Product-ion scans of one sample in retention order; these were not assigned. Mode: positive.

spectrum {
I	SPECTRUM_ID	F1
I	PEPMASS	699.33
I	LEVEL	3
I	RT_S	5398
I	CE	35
质荷比       相对强度
-------------------
224.795   0.070
265.213   0.083
271.128   0.100
277.397   0.354
309.344   0.243
327.093   0.260
373.266   0.591
505.006   0.322
507.533   0.722
522.528   0.100
595.123   1.000
595.873   0.132
654.279   0.215
655.689   0.141
}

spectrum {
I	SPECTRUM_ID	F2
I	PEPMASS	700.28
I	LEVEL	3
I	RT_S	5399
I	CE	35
质荷比       相对强度
-------------------
223.173   0.553
239.461   0.491
264.842   0.189
357.219   0.375
366.934   0.279
488.868   0.158
507.337   0.706
595.605   0.141
596.338   0.494
656.300   0.279
681.400   1.000
}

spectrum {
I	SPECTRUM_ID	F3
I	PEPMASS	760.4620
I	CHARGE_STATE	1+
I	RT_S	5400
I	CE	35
质荷比       相对强度
-------------------
373.244   0.048
639.312   0.201
699.181   0.043
743.290   1.000
}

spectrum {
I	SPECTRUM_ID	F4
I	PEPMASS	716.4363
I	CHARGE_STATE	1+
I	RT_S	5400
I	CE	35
质荷比       相对强度
-------------------
373.224   0.043
595.247   0.114
611.334   0.044
699.273   1.000
}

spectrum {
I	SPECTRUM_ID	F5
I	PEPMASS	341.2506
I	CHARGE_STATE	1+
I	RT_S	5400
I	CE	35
质荷比       相对强度
-------------------
247.265   0.040
299.168   0.042
323.257   1.000
}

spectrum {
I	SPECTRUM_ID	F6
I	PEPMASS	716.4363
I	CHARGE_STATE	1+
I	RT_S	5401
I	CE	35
质荷比       相对强度
-------------------
373.224   0.046
374.122   0.051
461.370   0.059
593.077   0.051
595.193   0.215
699.323   1.000
700.407   0.637
}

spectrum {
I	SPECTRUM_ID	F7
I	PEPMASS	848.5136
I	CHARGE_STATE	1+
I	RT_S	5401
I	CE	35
质荷比       相对强度
-------------------
352.963   0.064
373.218   0.138
458.944   0.043
489.433   0.041
655.270   0.045
722.108   0.046
727.344   0.142
798.388   0.041
830.565   0.098
831.244   1.000
}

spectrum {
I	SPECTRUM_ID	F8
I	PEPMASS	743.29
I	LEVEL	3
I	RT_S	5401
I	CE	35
质荷比       相对强度
-------------------
269.231   0.059
295.072   0.090
313.264   0.062
355.141   0.119
373.183   0.457
401.188   0.065
463.112   0.060
504.703   0.064
534.674   0.068
551.465   0.069
611.421   0.081
639.232   1.000
655.518   0.112
699.379   0.125
}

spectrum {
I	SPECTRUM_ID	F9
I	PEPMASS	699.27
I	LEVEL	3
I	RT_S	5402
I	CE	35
质荷比       相对强度
-------------------
207.268   0.218
225.234   0.371
264.539   0.420
277.607   0.225
311.183   0.429
353.329   0.160
373.134   0.827
417.224   0.424
445.199   0.168
479.025   0.333
507.441   0.310
593.075   0.289
595.274   1.000
611.507   0.389
}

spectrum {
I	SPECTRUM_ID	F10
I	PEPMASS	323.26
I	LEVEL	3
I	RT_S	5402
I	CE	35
质荷比       相对强度
-------------------
132.954   0.058
151.151   0.078
155.016   0.084
157.141   0.060
168.893   0.435
182.988   0.387
192.971   0.054
197.149   0.173
245.480   0.100
247.363   0.141
267.166   0.063
277.247   0.092
295.394   0.096
305.333   1.000
}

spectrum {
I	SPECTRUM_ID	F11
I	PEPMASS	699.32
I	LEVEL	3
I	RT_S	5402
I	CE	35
质荷比       相对强度
-------------------
222.965   0.147
225.143   0.292
310.995   0.156
373.204   0.488
375.211   0.208
400.914   0.158
417.189   0.306
463.254   0.226
507.170   0.222
523.427   0.212
550.947   0.233
595.318   1.000
611.109   0.214
655.289   0.222
}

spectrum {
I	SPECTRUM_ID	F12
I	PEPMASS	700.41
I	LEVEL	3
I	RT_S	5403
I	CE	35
质荷比       相对强度
-------------------
225.140   0.187
373.224   0.200
374.272   0.299
416.524   0.203
445.453   0.147
463.078   0.449
551.496   0.297
552.279   0.197
567.214   0.180
595.357   0.271
596.336   1.000
655.232   0.194
656.349   0.235
682.148   0.260
}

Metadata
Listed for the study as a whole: food metagenome, blank sample
Instrument: LTQ-FT (Thermo Fisher Scientific)
Run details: organism: food metagenome; food: Yogurt
Study: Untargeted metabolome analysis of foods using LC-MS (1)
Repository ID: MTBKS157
